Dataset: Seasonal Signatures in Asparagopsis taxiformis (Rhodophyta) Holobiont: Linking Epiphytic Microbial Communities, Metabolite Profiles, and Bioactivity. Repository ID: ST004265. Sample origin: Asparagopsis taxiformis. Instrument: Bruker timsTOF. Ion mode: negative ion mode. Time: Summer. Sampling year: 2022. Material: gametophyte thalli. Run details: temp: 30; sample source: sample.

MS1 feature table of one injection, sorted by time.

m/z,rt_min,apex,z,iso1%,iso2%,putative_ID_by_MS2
704.9677,10.27,1.6e4,1,22,89,
328.2864,10.27,1.3e4,-,-,-,
734.3101,10.27,9.6e3,1,35,-,
708.9629,10.27,5.0e3,-,-,-,
830.9442,10.27,4.4e3,-,-,-,
794.9676,10.27,4.1e3,-,-,-,
309.2805,10.30,1.3e5,1,22,3,
958.7767,10.30,2.2e4,1,25,96,
996.7508,10.30,1.2e4,1,24,46,
994.7537,10.30,9.7e3,1,25,-,
639.5759,10.30,4.4e3,-,-,-,
407.3173,10.33,1.8e4,-,-,-,
962.7697,10.33,7.7e3,-,-,-,
375.2940,10.40,1.0e5,-,-,-,
964.7245,10.40,2.6e4,1,21,48,
710.9156,10.40,2.4e4,1,21,47,
708.9186,10.40,2.2e4,1,19,-,
962.7278,10.40,2.0e4,1,23,-,
1000.7009,10.40,1.4e4,1,21,73,
998.7052,10.40,9.1e3,1,24,-,
832.3243,10.40,6.6e3,1,43,-,
625.5056,10.43,3.7e3,1,41,-,
798.9189,10.46,3.1e4,1,25,68,
834.8949,10.46,2.4e4,1,25,102,
545.1102,10.46,8.6e3,1,25,65,
838.8894,10.46,8.4e3,1,22,-,
239.0604,10.46,8.3e3,1,18,-,
818.3085,10.46,5.3e3,1,39,-,
861.9154,10.46,5.1e3,1,76,73,
673.0221,10.46,4.2e3,-,-,-,
860.9179,10.46,4.1e3,-,-,-,
832.6779,10.49,6.5e3,-,-,-,
864.8131,10.49,3.7e3,-,-,-,
188.9056,10.52,4.2e4,-,-,-,
130.9443,10.52,9.6e3,-,-,-,
196.8430,10.55,7.6e4,-,-,-,
118.9184,10.55,7.1e4,-,-,-,
198.8402,10.55,5.0e4,-,-,-,
549.0602,10.55,3.9e4,1,24,92,
806.8637,10.55,2.1e4,1,22,13,
607.4588,10.55,1.6e4,1,41,11,
553.0545,10.55,1.4e4,1,19,-,
621.4748,10.55,1.4e4,1,37,12,
676.9726,10.55,1.3e4,1,26,88,
866.8648,10.55,6.9e3,-,-,-,
864.8674,10.55,6.2e3,-,-,-,
680.9690,10.55,4.8e3,-,-,-,
802.8685,10.58,6.4e4,1,23,97,
162.8819,10.58,8.8e3,-,-,-,
867.8627,10.58,8.5e3,1,45,-,
200.8372,10.58,8.1e3,-,-,-,
475.1850,10.58,7.0e3,-,-,-,
182.9890,10.58,4.2e3,-,-,-,
906.8491,10.58,4.0e3,-,-,-,
668.3189,10.62,3.4e4,1,32,-,
682.3338,10.62,2.0e4,1,32,-,
479.3747,10.62,6.5e3,-,-,-,
662.3282,10.62,4.8e3,-,-,-,
529.4633,10.62,4.8e3,1,40,-,
750.3057,10.62,4.3e3,-,-,-,
831.6754,10.65,1.0e4,-,-,-,
620.4845,10.65,7.6e3,-,-,-,
687.5789,10.68,1.6e5,1,54,22,
838.8449,10.68,4.6e4,1,25,-,
785.6701,10.68,3.4e4,1,64,28,
380.7145,10.68,1.4e4,-,-,-,
910.7983,10.68,1.1e4,1,25,66,
865.8643,10.68,8.5e3,-,-,-,
734.3095,10.68,6.6e3,1,35,-,
884.7926,10.68,4.7e3,-,-,-,
946.7749,10.68,4.4e3,1,34,94,
840.8430,10.71,6.1e4,1,21,46,
112.9857,10.71,2.7e4,-,-,-,
704.5966,10.71,1.1e4,-,-,-,
715.6099,10.71,8.6e3,-,-,-,
844.8378,10.71,7.0e3,1,23,-,
930.7797,10.71,4.4e3,-,-,-,
409.3120,10.71,4.2e3,-,-,-,
932.7788,10.71,4.0e3,-,-,-,
886.7904,10.71,3.8e3,-,-,-,
718.3154,10.74,8.4e5,1,32,6,
312.2915,10.74,2.1e5,1,21,2,
326.2707,10.74,5.4e4,1,21,-,
423.0278,10.74,4.2e4,1,12,-,
736.2893,10.74,1.4e4,1,30,-,
282.2809,10.74,1.3e4,1,17,-,
344.2811,10.74,1.1e4,1,30,-,
598.2761,10.74,1.0e4,1,31,-,
732.2950,10.74,6.9e3,-,-,-,
726.2603,10.74,6.0e3,-,-,-,
578.2698,10.74,4.2e3,-,-,-,
719.5512,10.74,3.9e3,-,-,-,
704.2999,10.77,6.3e5,1,31,5,
409.0122,10.77,1.5e4,1,12,-,
534.3033,10.77,7.9e3,-,-,-,
653.5365,10.77,5.1e3,-,-,-,
656.3099,10.77,4.4e3,-,-,-,
694.2711,10.80,7.4e4,1,30,36,
162.9827,10.80,2.3e4,-,-,-,
801.5739,10.84,6.9e4,-,-,-,
815.5894,10.84,5.7e4,1,51,15,
791.5449,10.84,2.1e4,-,-,-,
755.5682,10.87,1.0e4,1,44,-,
232.9254,10.87,5.3e3,-,-,-,
639.5208,10.87,4.2e3,-,-,-,
336.3279,10.89,1.1e5,1,26,-,
396.3490,10.89,1.3e4,1,29,-,
654.3035,10.92,7.8e4,1,28,-,
484.3066,10.92,5.0e4,1,24,-,
547.4225,10.92,8.3e3,-,-,-,
359.0150,10.92,4.1e3,-,-,-,
641.5737,10.95,3.7e4,1,51,17,
802.5774,10.95,3.4e4,1,32,-,
551.3631,10.95,3.3e4,1,49,23,
114.9342,10.95,1.2e4,-,-,-,
792.5486,10.95,9.7e3,-,-,-,
793.5450,10.95,9.2e3,-,-,-,
998.7642,10.95,8.5e3,1,22,51,
821.6468,10.95,8.2e3,1,68,61,
485.2719,10.95,7.6e3,1,34,41,
118.9267,10.95,6.9e3,-,-,-,
708.9808,10.95,5.7e3,-,-,-,
706.9834,10.95,5.7e3,-,-,-,
549.3839,10.95,5.5e3,1,45,-,
462.3599,10.95,5.2e3,-,-,-,
515.2820,10.95,5.0e3,-,-,-,
962.7889,10.95,4.1e3,-,-,-,
561.4387,10.95,3.7e3,1,42,-,
473.3856,10.98,4.0e5,1,37,11,
509.3623,10.98,3.0e5,1,38,45,
533.4068,10.98,2.5e5,1,41,14,
116.9286,10.98,2.2e5,-,-,-,
329.2887,10.98,1.7e5,1,25,6,
677.5501,10.98,1.1e5,1,50,50,
533.3525,10.98,1.0e5,1,44,19,
617.4828,10.98,1.0e5,1,52,21,
239.0781,10.98,8.1e4,1,16,9,
305.1979,10.98,6.6e4,1,23,9,
449.2948,10.98,5.4e4,1,38,-,
587.3401,10.98,5.0e4,1,41,50,
579.3580,10.98,4.0e4,1,41,18,
593.3743,10.98,3.9e4,1,45,21,
443.2427,10.98,3.1e4,1,32,41,
365.1645,10.98,3.0e4,1,29,15,
653.4596,10.98,3.0e4,1,55,50,
117.9288,10.98,2.5e4,-,-,-,
677.4497,10.98,1.4e4,1,55,28,
611.3301,10.98,1.3e4,1,47,28,
293.1765,10.98,1.2e4,1,17,-,
172.9583,10.98,1.1e4,-,-,-,
154.9476,10.98,1.1e4,-,-,-,
221.0675,10.98,1.1e4,-,-,-,
597.3687,10.98,9.6e3,1,44,21,
161.1005,10.98,8.8e3,-,-,-,
357.3203,10.98,8.6e3,-,-,-,
569.3296,10.98,8.1e3,1,41,48,
705.5829,10.98,7.7e3,1,42,40,
417.3409,10.98,7.1e3,1,32,-,
701.5432,10.98,6.9e3,1,57,29,
761.5783,10.98,6.8e3,1,70,45,
141.0171,10.98,6.5e3,-,-,-,
996.7665,10.98,6.4e3,-,-,-,
299.0449,10.98,6.3e3,-,-,-,
501.4152,10.98,6.0e3,1,40,-,
479.3066,10.98,5.6e3,1,44,-,
419.1519,10.98,5.4e3,1,31,49,
443.1419,10.98,5.3e3,-,-,-,
537.3937,10.98,5.2e3,-,-,-,
723.4549,10.98,5.1e3,1,54,34,
737.4706,10.98,5.0e3,1,49,33,
216.8331,10.98,4.8e3,-,-,-,
710.2653,10.98,4.7e3,-,-,-,
525.3110,10.98,4.5e3,1,42,-,
172.8431,10.98,4.3e3,-,-,-,
365.2653,10.98,4.2e3,-,-,-,
228.8334,10.98,4.0e3,-,-,-,
539.3270,10.98,4.0e3,1,54,-,
647.3070,10.98,3.9e3,-,-,-,
403.3252,10.98,3.9e3,-,-,-,
611.3840,10.98,3.7e3,1,43,-,
383.1750,10.98,3.6e3,-,-,-,
445.3328,11.01,1.6e4,-,-,-,
328.2862,11.01,7.2e3,-,-,-,
1002.7127,11.01,5.1e3,-,-,-,
720.2953,11.04,1.1e4,1,32,-,
663.4883,11.04,7.7e3,-,-,-,
452.0180,11.04,7.3e3,-,-,-,
712.9294,11.04,5.7e3,-,-,-,
466.0331,11.04,5.4e3,-,-,-,
140.9379,11.04,4.4e3,-,-,-,
710.9316,11.04,4.3e3,-,-,-,
519.3911,11.07,3.2e5,1,38,13,
648.3118,11.07,3.6e4,1,30,-,
668.3182,11.07,2.8e4,1,30,-,
662.3273,11.07,2.3e4,1,32,-,
682.3336,11.07,1.1e4,1,32,-,
493.3902,11.07,8.9e3,-,-,-,
637.5058,11.07,4.7e3,1,45,-,
479.3745,11.07,4.6e3,-,-,-,
651.5208,11.07,4.4e3,1,40,-,
580.3043,11.07,3.7e3,-,-,-,
311.2958,11.10,1.5e4,-,-,-,
690.5808,11.10,1.3e4,1,32,-,
351.2035,11.10,3.7e3,-,-,-,
463.3429,11.13,1.6e4,1,30,-,C28H47O5-
664.4906,11.13,4.4e3,1,43,-,
139.0402,11.13,4.3e3,-,-,-,
759.6185,11.13,3.7e3,-,-,-,
435.3477,11.16,4.1e3,-,-,-,
543.2695,11.18,1.6e4,1,30,103,
557.2850,11.18,8.2e3,-,-,-,
559.2837,11.18,8.0e3,1,31,-,
337.3119,11.18,7.2e3,-,-,-,
434.3091,11.21,3.8e4,1,28,-,
680.6199,11.21,3.3e4,1,47,13,
726.6254,11.21,3.1e4,1,45,14,C43H84NO7-
740.6410,11.21,1.3e4,1,46,15,
343.0207,11.21,4.4e3,-,-,-,
716.5973,11.29,3.0e4,1,48,38,
460.3431,11.33,6.0e3,1,38,-,
282.2808,11.37,7.5e4,1,20,2,
672.2739,11.37,1.4e4,1,38,-,
326.2705,11.37,4.7e3,-,-,-,
686.3092,11.40,3.6e5,1,31,6,
640.3032,11.40,8.1e3,1,28,-,
496.2826,11.40,4.6e3,1,32,-,
700.3249,11.42,1.2e5,1,32,6,
676.2801,11.42,2.2e4,1,30,37,
516.2885,11.42,1.2e4,1,28,-,
476.2765,11.42,6.4e3,1,29,-,
391.0214,11.42,4.3e3,-,-,-,
591.4636,11.47,3.0e4,1,41,9,
100.9337,11.51,1.0e4,-,-,-,
497.3409,11.51,4.3e3,-,-,-,
605.4793,11.53,1.7e4,1,44,11,
581.4345,11.55,6.9e3,1,39,31,
236.9164,11.65,2.5e4,-,-,-,
237.9159,11.65,4.6e3,-,-,-,
318.8854,11.66,5.1e3,-,-,-,
238.9123,11.68,1.4e4,-,-,-,
240.9084,11.68,4.6e3,-,-,-,
276.8751,11.72,1.5e4,-,-,-,
136.8919,11.72,1.1e4,-,-,-,
200.8930,11.72,5.7e3,-,-,-,
178.9451,11.72,5.6e3,-,-,-,
134.8948,11.74,2.8e4,-,-,-,
198.8973,11.75,3.8e3,-,-,-,
246.8986,11.84,5.0e3,-,-,-,
352.8625,11.87,6.1e3,-,-,-,
286.8912,11.89,4.6e3,-,-,-,
392.8562,11.91,4.4e3,-,-,-,
118.9520,11.97,4.9e3,-,-,-,
244.8752,12.03,3.7e3,-,-,-,
194.9061,12.05,2.5e4,-,-,-,
350.8708,12.07,5.2e3,-,-,-,
195.9062,12.07,4.4e3,-,-,-,
206.9503,12.11,1.6e4,-,-,-,
141.0170,12.11,4.4e3,-,-,-,
140.9783,12.13,3.7e3,-,-,-,
440.8610,12.15,1.7e4,-,-,-,
579.8127,12.15,5.0e3,-,-,-,
310.8783,12.15,4.0e3,-,-,-,
334.8969,12.17,3.3e4,-,-,-,
665.7811,12.17,3.7e3,-,-,-,
612.7983,12.19,1.2e4,1,11,-,
347.8873,12.19,1.2e4,-,-,-,
312.9149,12.19,1.2e4,-,-,-,
506.8332,12.19,1.1e4,-,-,-,
546.8260,12.19,5.6e3,-,-,-,
376.9073,12.19,4.2e3,-,-,-,
400.8688,12.20,4.2e4,1,8,-,
824.7259,12.20,6.7e3,-,-,-,
718.7625,12.20,5.1e3,-,-,-,
632.7949,12.20,4.5e3,-,-,-,
456.8353,12.20,4.5e3,-,-,-,
559.8163,12.20,4.1e3,-,-,-,
188.9396,12.22,3.3e4,-,-,-,
408.8562,12.22,3.9e3,-,-,-,
294.9044,12.24,2.5e4,-,-,-,
228.9323,12.24,2.4e4,-,-,-,
367.8833,12.24,1.1e4,-,-,-,
416.8427,12.24,6.4e3,-,-,-,
384.8770,12.24,3.8e3,-,-,-,
144.9756,12.25,1.9e4,-,-,-,
100.9858,12.27,1.5e4,-,-,-,
162.9603,12.27,4.5e3,-,-,-,
400.8683,13.63,1.3e4,-,-,-,
144.9650,13.67,4.5e3,-,-,-,
350.8708,13.67,4.4e3,-,-,-,
301.0523,13.70,4.1e3,-,-,-,
239.0781,13.72,3.2e4,1,17,7,
261.0602,13.72,8.5e3,-,-,-,
221.0673,13.72,5.6e3,-,-,-,
293.1764,13.75,6.7e4,1,19,-,
236.1058,13.75,1.9e4,1,14,-,
221.1547,13.75,1.1e4,-,-,-,
315.1583,13.75,5.0e3,-,-,-,
182.9888,13.75,3.9e3,-,-,-,
220.1472,13.77,7.0e3,-,-,-,
140.9783,13.79,4.1e3,-,-,-,
188.9395,13.80,2.9e4,-,-,-,
294.9041,13.80,1.3e4,-,-,-,
334.8966,13.82,1.5e4,-,-,-,
122.9676,13.84,9.8e3,-,-,-,
312.9145,13.86,6.9e3,-,-,-,
440.8607,13.86,6.2e3,-,-,-,
204.9134,13.86,4.5e3,-,-,-,
277.1843,13.91,9.4e3,-,-,-,
235.1214,13.94,1.5e4,-,-,-,
221.1548,13.94,1.1e4,-,-,-,
292.1923,13.94,6.8e3,-,-,-,
291.1999,13.98,6.3e3,-,-,-,
311.1689,14.02,4.3e3,-,-,-,
305.2155,14.05,4.6e3,-,-,-,
325.1846,14.08,4.3e3,-,-,-,
365.1643,14.29,8.3e3,-,-,-,
330.2913,14.39,4.7e3,-,-,-,
305.1979,14.41,1.8e4,-,-,-,
581.4348,14.41,3.7e3,-,-,-,
680.6202,14.43,8.5e3,-,-,-,
716.5968,14.43,6.6e3,-,-,-,
474.3879,14.43,4.4e3,-,-,-,
407.2658,14.44,2.5e4,1,31,-,
443.2425,14.44,7.9e3,1,44,-,
591.4635,14.44,3.9e3,-,-,-,
126.9051,14.46,8.8e4,-,-,-,
605.4792,14.46,7.6e3,-,-,-,
681.6233,14.48,4.5e3,-,-,-,
329.2886,14.50,1.9e4,-,-,-,
288.7790,14.50,4.6e3,-,-,-,
473.3855,14.51,1.2e4,-,-,-,
389.3095,14.51,1.0e4,-,-,-,
509.3623,14.51,7.5e3,1,38,47,
445.2400,14.51,4.0e3,1,32,-,
533.4068,14.53,4.9e3,1,43,-,
306.1998,14.53,4.6e3,-,-,-,
467.2872,14.56,4.8e3,-,-,-,
205.1600,14.65,4.2e4,1,14,-,
239.2020,14.65,4.0e3,-,-,-,
227.2019,14.76,1.9e4,1,16,-,
